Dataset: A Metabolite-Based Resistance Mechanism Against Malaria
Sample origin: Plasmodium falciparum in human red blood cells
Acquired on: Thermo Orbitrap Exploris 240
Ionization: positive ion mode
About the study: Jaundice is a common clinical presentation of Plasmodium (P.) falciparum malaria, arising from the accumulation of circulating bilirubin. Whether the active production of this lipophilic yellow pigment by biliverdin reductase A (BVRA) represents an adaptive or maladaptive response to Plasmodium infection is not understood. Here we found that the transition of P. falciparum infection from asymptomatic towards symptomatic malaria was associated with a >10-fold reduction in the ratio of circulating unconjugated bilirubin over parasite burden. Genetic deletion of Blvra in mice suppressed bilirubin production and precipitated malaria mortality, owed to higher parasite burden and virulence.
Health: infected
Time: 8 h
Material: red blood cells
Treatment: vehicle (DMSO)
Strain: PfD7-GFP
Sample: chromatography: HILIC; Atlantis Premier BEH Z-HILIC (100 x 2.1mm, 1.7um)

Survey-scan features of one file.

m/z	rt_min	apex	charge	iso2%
334.2217	1.68	1.1e5	-	-
357.2739	1.68	9.9e4	-	-
599.3887	1.68	7.2e4	-	-
617.1517	1.68	7.2e4	-	-
224.1753	1.69	3.2e5	1	-
163.0420	1.71	4.6e5	-	-
243.6841	1.71	4.3e5	-	-
835.2850	1.71	2.0e5	1	-
176.0735	1.71	1.8e5	-	-
321.0622	1.71	1.4e5	-	-
337.0361	1.71	9.5e4	-	-
344.1378	1.71	7.2e4	-	-
194.1171	1.72	1.4e5	-	-
182.9848	1.72	9.6e4	-	-
102.1275	1.75	2.9e5	-	-
322.2112	1.75	1.2e5	2	-
479.3944	1.75	7.4e4	1	-
203.1386	1.78	1.2e5	-	-
358.2064	1.78	8.3e4	-	-
195.1223	1.80	3.3e5	-	-
272.1851	1.82	1.8e5	1	-
194.1171	1.83	1.3e5	-	-
118.1224	1.83	9.3e4	-	-
781.2383	1.83	7.2e4	1	-
327.7374	1.83	6.7e4	-	-
190.0471	1.85	8.5e4	-	-
226.1910	1.85	8.0e4	-	-
184.0964	1.85	7.6e4	-	-
293.1491	1.85	7.3e4	-	-
168.0700	1.86	1.2e5	-	-
169.0623	1.86	6.8e4	-	-
212.0721	1.88	1.9e5	-	-
68.4637	1.88	1.3e5	-	-
290.2321	1.88	1.2e5	-	-
83.0601	1.89	2.8e5	-	-
791.2419	1.92	1.1e5	1	-
378.2743	1.92	7.0e4	-	-
195.1223	1.94	3.4e5	-	-
314.1804	1.94	1.9e5	-	-
162.0572	1.94	7.0e4	-	-
303.1937	1.97	1.1e5	-	-
159.0471	1.97	1.0e5	-	-
795.2493	1.97	1.0e5	-	-
259.1658	1.97	6.5e4	-	-
194.1171	2.00	1.6e5	-	-
266.1381	2.00	1.1e5	-	-
258.1626	2.00	8.8e4	-	-
195.1223	2.02	4.0e5	-	-
210.1596	2.02	2.7e5	1	-
616.2084	2.02	2.5e5	-	-
160.1077	2.05	1.2e5	-	-
244.1539	2.05	1.1e5	-	-
327.1956	2.06	2.6e5	-	-
302.1763	2.06	1.7e5	-	-
184.9852	2.08	3.6e5	-	-
81.0168	2.08	3.4e5	-	-
83.0601	2.08	3.0e5	-	-
97.0758	2.08	2.5e5	-	-
102.0907	2.09	2.8e5	1	-
75.5494	2.09	2.6e5	-	-
346.2025	2.09	1.6e5	-	-
353.0470	2.09	1.2e5	-	-
85.0632	2.09	7.4e4	-	-
639.3605	2.11	3.4e5	1	34
61.0476	2.11	2.0e5	-	-
376.2323	2.11	1.8e5	-	-
101.0214	2.11	9.9e4	-	-
75.5486	2.11	9.1e4	-	-
345.2058	2.11	8.1e4	-	-
302.2103	2.12	3.6e5	1	-
171.1489	2.12	3.0e5	-	-
692.1841	2.12	8.8e4	-	-
690.1084	2.12	8.5e4	1	-
243.6841	2.14	5.2e5	-	-
102.0894	2.14	3.4e5	1	-
302.2263	2.14	9.1e4	-	-
302.1628	2.14	8.6e4	-	-
62.0590	2.14	7.5e4	-	-
202.1798	2.15	3.4e5	-	-
130.0860	2.15	1.9e5	-	-
302.2174	2.15	1.0e5	-	-
275.1099	2.18	1.1e5	-	-
270.1543	2.20	1.2e5	-	-
298.1855	2.20	9.3e4	-	-
253.1278	2.22	1.1e5	-	-
212.1754	2.25	3.0e5	-	-
123.0551	2.26	2.1e5	-	-
152.0703	2.26	2.0e5	1	-
84.0805	2.26	1.9e5	-	-
104.1068	2.26	7.0e4	-	-
348.1070	2.26	6.8e4	-	-
347.1231	2.28	2.2e5	1	-
194.1172	2.28	1.5e5	-	-
331.1605	2.29	9.1e4	-	-
206.1747	2.32	5.4e5	1	-
265.1860	2.32	6.7e4	-	-
194.1172	2.34	1.7e5	-	-
377.1449	2.34	1.6e5	1	-
139.0500	2.34	1.3e5	-	-
172.1693	2.36	1.7e5	1	-
375.3211	2.37	6.9e4	-	-
271.1774	2.40	1.0e5	-	-
111.0914	2.42	2.4e5	-	-
541.3474	2.42	1.0e5	-	-
290.2129	2.43	8.9e4	-	-
337.2166	2.43	8.2e4	-	-
159.0274	2.45	1.8e5	-	-
246.1868	2.45	6.6e4	-	-
200.0849	2.46	1.2e5	-	-
195.1224	2.48	3.7e5	-	-
83.0602	2.48	2.9e5	-	-
184.9852	2.51	3.4e5	-	-
181.0829	2.51	3.4e5	-	-
728.1889	2.51	2.6e5	1	12
268.1037	2.51	1.4e5	-	-
616.2084	2.52	1.3e5	-	-
190.0893	2.52	1.2e5	-	-
744.1635	2.52	8.3e4	1	-
196.1441	2.52	6.8e4	-	-
254.1594	2.54	7.5e4	-	-
350.3259	2.54	6.9e4	-	-
137.0413	2.56	1.1e5	-	-
182.1033	2.57	3.9e5	-	-
209.1016	2.57	1.8e5	-	-
160.0308	2.57	1.4e5	-	-
195.0986	2.57	9.9e4	-	-
159.1570	2.60	5.4e5	1	-
83.0602	2.60	4.3e5	-	-
98.0710	2.60	4.3e5	-	-
101.0707	2.60	1.7e5	-	-
680.4786	2.60	1.2e5	1	-
629.3997	2.60	1.2e5	-	-
87.0915	2.60	1.1e5	-	-
113.0707	2.60	9.9e4	-	-
129.0657	2.60	9.0e4	-	-
181.0829	2.62	5.5e5	-	-
138.0425	2.62	5.3e5	1	-
315.7052	2.62	2.9e5	-	-
258.9526	2.62	1.2e5	-	-
279.9970	2.62	7.0e4	-	-
184.9852	2.63	3.1e5	-	-
356.0663	2.63	1.5e5	-	-
307.1219	2.63	1.3e5	-	-
294.1921	2.63	7.5e4	-	-
296.0691	2.66	1.0e5	-	-
750.2188	2.66	7.8e4	-	-
274.0810	2.66	6.7e4	-	-
181.0829	2.68	5.1e5	1	-
137.0503	2.69	1.1e5	-	-
311.0396	2.69	7.8e4	-	-
375.0088	2.69	7.2e4	-	-
137.0494	2.71	2.5e5	-	-
276.1008	2.73	1.6e5	1	-
337.1324	2.73	1.6e5	1	-
94.0649	2.76	1.2e5	-	-
523.3312	2.76	6.5e4	-	-
76.0391	2.77	2.7e5	-	-
124.0391	2.77	1.6e5	-	-
226.1005	2.77	1.2e5	-	-
84.0806	2.79	2.1e5	-	-
68.4644	2.82	5.5e5	-	-
202.1725	2.82	4.1e5	-	-
184.9852	2.82	3.8e5	-	-
302.2128	2.83	3.0e5	1	-
167.0925	2.83	9.3e4	-	-
301.2164	2.85	1.1e5	-	-
202.2169	2.88	6.9e4	-	-
651.1443	2.90	2.8e5	1	-
202.1878	2.91	3.9e5	-	-
195.1224	2.91	3.8e5	-	-
163.1227	2.91	1.3e5	-	-
61.0395	2.93	6.0e5	-	-
68.4644	2.93	5.0e5	-	-
171.1489	2.93	3.1e5	-	-
202.1423	2.93	1.0e5	-	-
202.1703	2.94	1.9e5	-	-
228.1954	2.96	2.2e5	-	-
144.9819	2.96	1.4e5	-	-
202.2204	2.96	9.8e4	-	-
653.1404	2.96	7.5e4	-	-
186.9807	2.97	1.7e5	-	-
200.0849	2.97	1.6e5	-	-
744.1632	2.97	8.1e4	1	-
203.1768	2.99	4.9e5	-	-
102.0908	2.99	1.7e5	-	-
62.0589	2.99	7.7e4	-	-
439.3289	3.00	2.9e5	1	-
318.2077	3.00	1.6e5	-	-
85.0643	3.00	8.9e4	-	-
591.4009	3.00	7.1e4	1	-
616.1633	3.02	2.6e5	-	-
61.0476	3.02	2.1e5	-	-
287.2085	3.02	6.4e4	-	-
817.3477	3.03	4.3e5	1	16
202.1896	3.03	2.3e5	-	-
556.4410	3.03	8.0e4	-	-
203.1768	3.05	4.6e5	1	-
529.3837	3.05	2.8e5	1	-
202.1966	3.05	1.3e5	-	-
202.1679	3.05	1.2e5	-	-
189.0735	3.05	1.0e5	-	-
123.0550	3.06	2.2e5	-	-
102.0911	3.06	1.3e5	-	-
104.0704	3.06	7.4e4	-	-
195.1224	3.08	4.0e5	-	-
76.0391	3.08	2.6e5	-	-
684.1628	3.08	2.0e5	1	-
184.9853	3.10	3.6e5	-	-
245.1903	3.10	2.3e5	-	-
700.1365	3.10	1.2e5	-	-
707.2387	3.10	1.1e5	1	-
269.1256	3.11	7.6e4	-	-
294.2270	3.11	6.9e4	-	-
90.0547	3.13	1.5e5	-	-
276.1800	3.13	1.1e5	-	-
170.1172	3.14	1.4e5	-	-
195.1224	3.16	3.9e5	-	-
90.0911	3.16	8.5e4	-	-
76.0391	3.19	2.6e5	-	-
123.0550	3.19	2.0e5	-	-
114.0659	3.20	4.8e5	-	-
706.2183	3.22	7.9e4	-	-
375.3211	3.30	9.4e4	-	-
60.0806	3.31	1.8e5	-	-
194.1172	3.31	1.6e5	-	-
221.6711	3.34	2.3e5	-	-
229.1907	3.36	7.2e4	-	-
118.0860	3.41	2.1e5	-	-
228.1772	3.41	7.5e4	-	-
276.2164	3.42	1.8e5	-	-
148.1137	3.44	2.1e5	-	-
273.2168	3.44	9.9e4	1	-
190.1070	3.51	3.8e5	-	-
83.0602	3.51	2.4e5	-	-
231.1699	3.54	2.3e5	-	-
148.1137	3.56	3.8e5	-	-
105.1037	3.65	3.4e5	-	-
104.1114	3.65	1.3e5	-	-
147.1173	3.65	1.1e5	-	-
243.1739	3.71	8.4e4	-	-
104.1350	3.71	6.8e4	-	-
184.9852	3.73	3.4e5	-	-
284.2062	3.73	1.2e5	-	-
199.6578	3.73	9.3e4	-	-
83.0602	3.79	2.4e5	1	-
265.6973	3.81	3.5e5	-	-
104.1136	3.81	8.2e4	-	-
105.1128	3.82	9.6e4	-	-
104.0929	3.82	6.7e4	-	-
132.1016	3.87	2.1e5	-	-
708.5101	3.87	7.2e4	-	-
243.1739	3.88	2.2e5	-	-
214.1434	3.90	7.6e4	-	-
524.3344	3.90	6.4e4	-	-
511.3536	3.91	2.3e5	-	-
111.0914	3.91	2.2e5	-	-
243.1889	3.93	2.1e5	2	-
243.1907	3.93	2.1e5	2	-
221.6684	3.93	1.1e5	-	-
102.0906	3.93	7.7e4	-	-
184.9852	3.96	3.2e5	-	-
243.1742	3.96	3.0e5	2	-
186.1485	3.96	1.6e5	-	-
397.3053	3.96	1.3e5	-	-
360.2010	3.96	7.9e4	-	-
221.1622	3.96	7.1e4	-	-
264.6878	3.98	1.8e5	2	-
477.3082	3.98	1.2e5	1	-
243.1931	3.98	9.8e4	2	-
160.1284	3.98	8.6e4	-	-
83.0602	3.99	2.6e5	-	-
162.1371	3.99	7.3e4	-	-
443.3381	3.99	6.8e4	-	-
84.0806	4.01	1.7e5	-	-
485.3397	4.01	7.6e4	-	-
258.1694	4.01	6.9e4	-	-
76.0391	4.02	2.5e5	-	-
101.0595	4.02	2.1e5	-	-
265.6877	4.04	2.0e5	-	-
76.0755	4.05	2.3e5	-	-
194.1172	4.05	1.4e5	-	-
512.3571	4.05	6.6e4	-	-
160.1293	4.07	1.2e5	-	-
160.1373	4.07	1.2e5	-	-
101.0595	4.10	2.2e5	-	-
83.0602	4.12	2.5e5	-	-
243.1760	4.12	1.8e5	2	-
76.0755	4.13	3.6e5	-	-
307.0434	4.13	8.3e4	-	-
548.3532	4.16	1.3e5	1	-
137.0455	4.18	2.9e5	-	-
155.1289	4.18	2.2e5	-	-
375.3211	4.18	1.9e5	-	-
393.3384	4.18	1.1e5	-	-
201.9754	4.19	1.9e5	-	-
194.1172	4.19	1.6e5	-	-
160.1364	4.19	1.1e5	1	-
291.0695	4.19	1.0e5	-	-
259.1225	4.19	6.7e4	-	-
76.0755	4.21	4.3e5	-	-
118.0860	4.21	2.6e5	-	-
269.0876	4.21	2.3e5	1	-
130.1588	4.21	2.0e5	-	-
195.1224	4.22	4.0e5	-	-
83.0602	4.22	2.4e5	-	-
651.1443	4.22	2.3e5	1	29
374.3007	4.22	2.1e5	1	-
186.1485	4.22	1.9e5	-	-
203.9708	4.22	7.7e4	-	-
287.1538	4.24	7.4e4	-	-
273.1382	4.25	1.3e5	-	-
112.0503	4.25	8.3e4	-	-
174.1485	4.32	1.4e5	1	-
111.0914	4.35	2.5e5	1	-
350.2531	4.39	1.2e5	1	-
243.6842	4.45	4.0e5	-	-
184.9852	4.45	3.4e5	-	-
171.1489	4.45	2.7e5	-	-
194.1172	4.45	1.6e5	-	-
362.7583	4.50	2.3e5	-	-
90.0911	4.53	6.1e5	1	-
123.0550	4.53	2.0e5	-	-
456.2445	4.53	6.9e4	1	-
363.2601	4.56	1.0e5	-	-
384.7714	4.58	6.0e5	2	-
256.8501	4.59	1.1e5	-	-
365.1271	4.61	7.0e4	-	-
173.1093	4.65	1.0e5	-	-
706.2183	4.65	8.6e4	-	-
382.1789	4.67	8.0e4	-	-
139.1188	4.70	2.6e5	-	-
166.0804	4.70	1.3e5	-	-
152.0564	4.71	4.0e5	-	-
246.0903	4.71	3.2e5	1	-
174.0382	4.71	1.8e5	-	-
68.4643	4.71	1.1e5	-	-
385.7747	4.73	7.8e4	-	-
166.0812	4.75	1.6e5	-	-
167.0831	4.75	9.8e4	-	-
60.0442	4.78	5.6e5	-	-
170.1172	4.78	1.6e5	-	-
166.0887	4.79	5.0e5	-	-
166.0916	4.79	2.3e5	-	-
787.2741	4.79	1.9e5	-	-
268.0110	4.79	9.6e4	-	-
173.1095	4.81	2.6e5	-	-
196.0938	4.81	1.4e5	-	-
60.0442	4.84	5.4e5	-	-
204.1287	4.84	1.9e5	-	-
302.1164	4.84	1.2e5	1	-
409.0662	4.84	7.1e4	-	-
174.0383	4.85	5.3e5	-	-
79.0210	4.85	5.1e5	-	-
204.1273	4.85	3.9e5	-	-
132.0977	4.85	8.7e4	-	-
172.1102	4.85	7.3e4	-	-
149.0594	4.87	2.6e5	-	-
114.0659	4.87	2.5e5	-	-
92.1100	4.87	2.1e5	-	-
132.0977	4.87	1.2e5	-	-
387.0843	4.87	1.1e5	-	-
803.2359	4.87	6.7e4	-	-
192.1227	4.88	2.8e5	1	-
495.3420	4.88	1.1e5	-	-
106.0860	4.88	9.9e4	-	-
619.1625	4.88	8.9e4	-	-
788.2773	4.88	8.7e4	-	-
205.1197	4.90	1.5e5	-	-
131.0489	4.90	1.4e5	1	-
139.1224	4.90	8.0e4	-	-
60.0442	4.91	6.0e5	-	-
171.1027	4.91	3.7e5	-	-
166.0813	4.91	2.4e5	-	-
133.0986	4.91	1.4e5	-	-
190.0859	4.91	1.1e5	-	-
172.1012	4.91	6.8e4	-	-
121.0839	4.93	4.4e5	-	-
149.0594	4.93	2.5e5	1	-
168.0926	4.93	1.6e5	-	-
103.0540	4.93	9.9e4	-	-
172.1114	4.93	7.0e4	-	-
779.2585	4.93	6.4e4	-	-
282.1807	4.93	6.4e4	-	-
173.1094	4.94	2.9e5	-	-
206.1294	4.94	1.3e5	-	-
204.1143	4.94	1.3e5	-	-
210.0497	4.94	9.4e4	-	-
204.1326	4.94	8.7e4	-	-
137.0707	4.94	8.3e4	-	-
166.0932	4.94	7.6e4	-	-
167.0832	4.96	1.4e5	-	-
353.0999	4.96	9.0e4	-	-
243.1699	4.96	7.9e4	-	-
225.1311	4.97	3.9e5	-	-
132.0980	4.97	2.7e5	-	-
204.1162	4.97	2.4e5	-	-
240.1226	5.01	3.9e5	1	-
200.1278	5.01	3.5e5	-	-
158.1172	5.02	2.2e5	1	-
85.0282	5.02	6.9e4	-	-
